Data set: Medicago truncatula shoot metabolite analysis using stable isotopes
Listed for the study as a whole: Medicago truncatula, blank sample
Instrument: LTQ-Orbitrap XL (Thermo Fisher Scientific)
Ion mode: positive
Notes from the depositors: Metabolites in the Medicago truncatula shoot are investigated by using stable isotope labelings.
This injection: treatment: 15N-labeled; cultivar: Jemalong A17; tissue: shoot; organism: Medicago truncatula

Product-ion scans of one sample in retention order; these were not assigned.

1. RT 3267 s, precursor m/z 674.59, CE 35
#Mass	Intensity
209.08	11
239.27	12
251.19	11
312.26	22
313.40	15
337.34	11
349.11	77
405.01	16
406.52	16
410.36	15
452.42	21
459.56	11
496.22	14
499.44	15
502.72	15
504.45	21
518.58	11
531.07	12
544.76	11
564.88	11
574.32	11
576.53	14
585.74	92
593.14	14
610.65	17
613.84	13
614.68	36
615.48	28
616.69	40
617.66	16
628.31	19
638.23	13
639.38	63
655.59	25
656.48	100
657.59	33

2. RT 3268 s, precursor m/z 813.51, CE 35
#Mass	Intensity
519.42	52
520.38	31
521.32	3
535.42	100
536.37	47
795.64	2

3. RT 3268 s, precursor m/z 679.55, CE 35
#Mass	Intensity
310.36	14
347.47	10
351.47	9
352.50	10
367.45	34
378.73	10
403.27	11
408.37	9
409.60	16
410.66	26
423.30	26
424.41	15
434.59	13
464.32	13
476.51	10
490.90	13
505.61	11
510.46	13
511.54	11
531.70	9
535.53	11
567.97	28
592.97	10
599.45	14
601.77	10
606.02	21
617.59	20
619.54	19
623.10	15
624.20	18
633.83	15
634.88	9
637.03	16
661.72	40
662.60	100
663.64	10

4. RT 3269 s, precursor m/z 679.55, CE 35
#Mass	Intensity
329.36	8
347.48	9
351.46	12
367.45	16
423.32	17
461.13	8
491.57	9
505.56	11
545.88	9
547.66	8
549.50	10
551.28	8
563.37	9
567.30	16
575.42	8
579.56	9
587.67	9
603.50	14
615.45	23
616.31	14
617.11	8
618.00	18
619.46	19
621.52	8
623.26	8
631.60	18
633.49	20
634.71	8
642.69	9
643.54	31
644.63	20
659.61	33
660.65	26
661.45	100
662.52	44
677.68	29

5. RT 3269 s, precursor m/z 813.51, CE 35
#Mass	Intensity
519.40	76
520.37	17
521.47	7
533.43	13
534.67	28
535.42	100
536.47	2
743.45	2

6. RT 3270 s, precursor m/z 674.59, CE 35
#Mass	Intensity
218.09	7
246.92	10
293.22	15
295.45	8
313.27	8
328.24	8
329.14	9
341.14	8
348.27	14
349.35	37
375.43	12
377.53	11
468.75	9
484.16	8
512.62	13
521.60	17
533.23	7
558.03	10
576.55	8
584.56	9
585.70	38
587.39	11
589.41	17
611.26	30
614.68	42
616.03	18
616.89	26
625.79	10
628.57	11
629.60	25
638.05	10
639.40	13
642.52	7
655.73	17
656.57	100
657.61	18

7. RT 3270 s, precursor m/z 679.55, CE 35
#Mass	Intensity
235.25	8
295.51	8
298.50	8
311.42	14
347.34	28
349.50	12
352.24	14
367.42	10
373.46	11
391.21	12
403.23	8
408.18	9
423.59	11
424.42	10
452.39	9
456.09	9
481.45	8
490.23	10
493.51	12
520.92	10
537.62	14
550.86	16
557.33	7
595.32	27
605.26	10
606.56	19
607.83	13
616.73	12
617.56	9
634.48	20
635.67	11
644.41	16
646.03	11
661.80	9
662.51	100
663.54	40

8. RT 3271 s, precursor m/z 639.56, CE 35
#Mass	Intensity
187.22	2
191.06	3
205.15	10
219.09	7
233.12	3
247.07	2
283.49	4
289.31	3
303.20	2
305.18	2
311.48	6
317.38	2
319.27	4
331.15	3
336.82	3
345.19	3
359.23	4
369.38	8
371.27	2
387.19	50
389.34	80
404.69	8
406.88	100
430.02	12
467.38	2
579.42	13
580.44	3
581.53	6
593.28	2
621.41	27

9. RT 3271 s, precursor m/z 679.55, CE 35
#Mass	Intensity
311.30	8
323.07	8
349.42	10
350.46	12
367.32	13
410.75	8
421.54	11
423.35	16
489.41	13
491.44	9
505.45	9
545.49	15
567.42	14
579.68	10
593.42	9
603.36	10
605.54	10
614.46	9
615.45	12
616.54	13
617.59	20
619.56	14
623.41	16
631.45	14
632.72	15
633.50	8
634.61	10
642.16	9
643.56	33
644.43	16
647.56	10
659.56	33
660.89	100
661.59	62
662.52	58
677.56	20

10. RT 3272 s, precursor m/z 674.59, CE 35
#Mass	Intensity
223.20	7
235.06	9
263.15	9
309.40	10
349.11	39
351.05	10
372.32	9
378.49	10
405.45	7
447.26	9
474.65	13
485.44	8
488.33	13
503.79	10
516.88	7
528.64	9
530.51	7
570.50	10
575.76	9
576.62	13
584.96	31
585.65	36
589.49	13
600.57	16
601.62	11
605.84	8
611.44	20
612.53	8
614.41	35
616.53	14
628.55	21
629.33	8
630.78	9
639.30	11
655.39	40
656.61	100

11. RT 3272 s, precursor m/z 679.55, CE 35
#Mass	Intensity
204.95	13
295.16	11
311.47	9
325.27	10
326.39	11
348.53	8
350.43	8
351.46	21
353.25	10
367.39	44
403.19	15
409.53	10
410.55	13
423.41	9
433.62	9
474.48	9
490.01	13
504.80	8
522.23	9
560.42	9
564.30	11
567.54	9
594.69	8
599.40	15
604.28	10
606.37	30
616.56	20
617.55	17
619.30	9
624.18	14
634.50	21
636.51	11
650.34	11
661.56	28
662.48	100
663.60	8

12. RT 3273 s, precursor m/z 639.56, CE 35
#Mass	Intensity
187.12	2
191.00	2
205.16	13
219.08	6
233.08	3
247.12	4
283.40	7
303.22	3
305.28	2
308.85	3
311.37	7
317.21	4
319.31	3
323.15	2
331.43	4
335.47	2
336.68	2
345.27	4
359.17	4
369.37	8
387.26	53
389.28	96
404.84	12
406.86	100
430.00	10
579.35	14
580.46	5
581.59	5
611.56	2
621.46	32

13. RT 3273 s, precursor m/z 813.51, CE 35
#Mass	Intensity
519.40	70
520.36	14
521.37	7
533.39	10
534.57	25
535.40	100
536.39	3
795.68	4

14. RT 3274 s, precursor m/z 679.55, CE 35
#Mass	Intensity
325.52	7
349.41	10
357.26	7
367.34	18
379.01	9
403.38	8
405.12	8
421.26	7
423.30	21
433.53	11
463.35	11
464.16	9
503.39	7
507.57	9
545.52	11
589.41	8
590.56	7
591.33	8
606.50	7
614.83	9
615.48	7
616.53	12
617.54	20
619.53	14
623.34	23
631.68	15
632.72	10
633.65	14
643.26	37
646.36	8
659.59	18
660.68	42
661.54	100
662.51	40
663.41	17
677.63	19

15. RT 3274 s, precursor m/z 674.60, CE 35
#Mass	Intensity
281.27	23
296.12	19
330.51	20
349.41	67
353.35	17
379.33	39
380.94	25
381.57	29
444.51	22
455.46	46
462.41	31
463.44	27
479.18	24
484.44	20
501.59	44
557.62	26
574.60	20
576.43	30
585.58	88
586.47	43
589.03	19
589.76	16
599.61	24
603.54	16
611.52	23
612.66	23
614.66	23
616.42	70
617.22	21
628.76	53
630.02	33
639.42	51
642.42	30
655.65	28
656.55	80
657.39	100

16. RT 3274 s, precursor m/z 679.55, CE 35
#Mass	Intensity
311.29	16
337.34	17
347.27	9
349.43	11
350.47	12
352.26	13
367.30	15
368.46	18
390.67	12
403.36	17
408.43	14
410.60	14
420.41	10
423.14	42
424.45	12
442.35	10
447.33	13
448.43	14
450.71	11
473.57	11
505.50	12
522.62	11
534.59	20
547.29	9
605.87	15
606.48	21
617.51	29
619.91	23
623.72	22
636.89	11
647.93	9
649.01	9
651.02	9
661.65	63
662.46	100
663.46	13

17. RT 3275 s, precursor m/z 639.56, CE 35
#Mass	Intensity
191.10	3
201.13	2
205.09	7
219.17	6
233.16	2
247.16	2
283.46	6
305.26	3
311.56	6
319.36	3
331.28	4
345.26	4
359.23	2
369.35	6
371.45	3
387.27	50
389.39	89
404.98	6
406.87	100
430.00	11
579.41	12
580.48	4
581.46	4
621.50	30

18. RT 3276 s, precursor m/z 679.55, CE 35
#Mass	Intensity
255.37	10
266.31	8
367.49	14
403.38	11
421.47	10
423.41	17
429.22	8
433.53	7
450.53	9
451.47	8
489.49	7
491.31	8
533.36	7
563.06	13
571.07	8
579.79	8
591.37	10
605.14	18
614.91	8
615.54	11
617.39	25
618.59	18
619.56	23
623.40	18
631.83	11
633.13	21
634.85	7
643.36	32
644.39	19
647.61	8
659.51	31
660.75	53
661.45	100
662.51	43
663.62	7
677.53	36

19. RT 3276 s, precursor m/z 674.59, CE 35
#Mass	Intensity
238.74	12
283.23	10
335.47	8
339.60	14
345.47	10
348.53	11
349.27	17
418.16	10
426.33	10
468.84	9
486.81	9
501.93	13
516.36	13
528.15	9
557.63	12
570.39	9
571.42	9
574.49	9
576.49	13
585.79	43
586.68	8
588.46	11
589.49	25
591.38	11
600.42	8
611.25	9
614.09	12
614.74	32
615.77	22
616.72	34
628.38	17
629.46	21
630.45	11
639.13	44
656.41	100
657.58	17

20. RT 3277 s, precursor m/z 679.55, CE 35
#Mass	Intensity
263.18	10
311.31	11
337.43	6
351.47	16
367.15	31
368.56	10
395.48	7
418.55	9
423.45	16
424.41	27
459.67	7
493.42	6
568.50	6
580.43	14
589.46	7
592.66	10
593.60	8
595.44	6
603.63	11
605.52	9
606.26	6
616.68	9
617.61	9
619.69	10
620.59	8
623.24	7
624.15	9
631.82	12
636.72	7
644.82	8
646.19	7
648.58	8
662.19	100
663.15	23
677.39	6
679.93	7

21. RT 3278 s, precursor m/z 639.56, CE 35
#Mass	Intensity
187.12	3
191.05	4
201.10	3
205.11	11
219.10	8
233.25	5
261.19	2
283.33	4
289.15	2
303.21	3
305.38	4
311.40	7
317.24	2
319.34	4
331.03	5
335.53	3
337.03	3
345.20	4
369.28	9
371.25	3
387.23	54
389.29	96
404.88	13
406.88	100
430.10	13
579.40	15
580.51	5
581.51	5
621.37	36

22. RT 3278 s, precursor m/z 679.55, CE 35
#Mass	Intensity
332.87	12
337.36	14
351.43	25
367.40	41
393.59	14
409.36	17
415.03	19
423.36	31
424.26	14
433.57	13
489.59	20
519.53	17
573.64	15
589.40	15
594.64	15
607.37	17
615.95	19
616.82	20
617.71	32
619.46	34
620.61	18
621.58	14
622.64	16
631.45	34
632.79	21
633.84	22
634.49	13
639.35	15
643.35	43
644.35	17
659.54	49
660.56	51
661.37	100
661.98	30
662.59	49
677.65	90

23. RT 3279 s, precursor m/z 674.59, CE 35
#Mass	Intensity
311.31	15
325.30	21
335.48	18
338.58	14
341.12	14
347.24	18
349.20	39
351.20	26
366.47	20
368.29	24
436.46	13
458.48	24
468.79	30
473.36	20
483.55	15
486.44	21
500.41	17
502.34	16
506.58	15
528.52	28
558.59	14
576.63	39
583.41	13
585.62	52
586.65	23
589.52	22
600.82	16
611.43	23
614.72	51
616.74	53
639.47	63
642.13	51
643.15	14
655.80	30
656.68	89
657.54	100

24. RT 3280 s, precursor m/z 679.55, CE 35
#Mass	Intensity
255.31	10
331.55	7
337.38	9
350.35	10
351.44	7
366.72	7
367.39	36
368.47	15
399.21	10
408.00	8
411.81	11
412.70	8
423.26	44
424.49	18
477.12	10
507.56	9
508.39	7
529.81	7
533.60	7
545.56	8
550.29	14
560.21	10
567.33	15
593.42	10
594.72	17
605.94	26
606.76	11
617.61	25
620.56	10
624.22	44
634.61	10
644.71	8
645.86	8
661.50	41
662.53	100
679.63	24

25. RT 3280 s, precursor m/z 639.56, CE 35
#Mass	Intensity
191.04	4
201.13	2
205.20	8
219.16	8
233.03	5
247.25	4
251.34	3
283.39	6
289.15	3
293.30	2
303.25	2
311.39	6
317.22	2
319.40	5
331.33	5
337.09	3
345.28	3
359.24	3
369.39	7
387.20	65
389.28	100
404.48	5
405.15	6
406.28	13
407.01	100
408.69	2
430.03	7
551.30	2
579.33	14
580.38	6
581.59	3
621.64	34

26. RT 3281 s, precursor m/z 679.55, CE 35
#Mass	Intensity
271.20	6
289.49	5
333.26	5
339.42	7
349.47	8
367.38	32
379.69	5
384.67	4
409.40	5
423.21	37
435.60	7
451.19	5
457.33	5
464.89	5
490.70	5
505.62	8
551.13	4
567.08	7
577.23	12
581.72	5
591.00	8
591.78	6
593.21	5
603.13	6
605.30	17
607.50	5
619.58	12
621.42	6
623.44	33
632.96	15
633.76	9
642.41	6
643.96	8
660.49	27
661.43	100
662.60	11

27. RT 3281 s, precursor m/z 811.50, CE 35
#Mass	Intensity
315.33	6
519.34	100
520.31	4
533.44	38
649.47	2

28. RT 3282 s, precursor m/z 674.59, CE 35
#Mass	Intensity
254.28	6
278.50	5
312.37	6
317.41	5
321.29	5
328.20	6
345.36	5
349.33	20
358.36	5
393.33	10
411.27	6
419.47	5
442.37	7
445.56	5
461.34	12
471.60	7
483.56	5
492.22	5
498.21	6
514.49	5
544.52	5
557.39	6
574.85	5
576.63	15
585.60	14
587.28	7
589.25	18
611.57	9
613.43	10
614.57	11
616.61	15
628.72	20
631.15	11
642.41	21
655.80	11
656.82	100

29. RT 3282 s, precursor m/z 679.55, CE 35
#Mass	Intensity
311.24	8
351.42	5
352.36	10
367.45	27
368.45	14
373.39	8
410.36	9
411.80	5
412.84	5
423.26	31
424.59	6
503.34	6
523.27	5
532.60	7
548.50	6
549.58	5
564.34	6
568.19	6
581.56	9
592.19	8
594.55	6
599.32	7
613.21	6
616.48	6
617.31	18
619.97	5
620.94	9
622.41	10
624.28	15
634.57	9
643.83	6
646.26	5
649.95	5
661.84	27
662.50	100
679.56	5

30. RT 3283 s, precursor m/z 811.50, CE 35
#Mass	Intensity
315.32	4
519.36	100
520.37	26
533.37	32
534.39	8
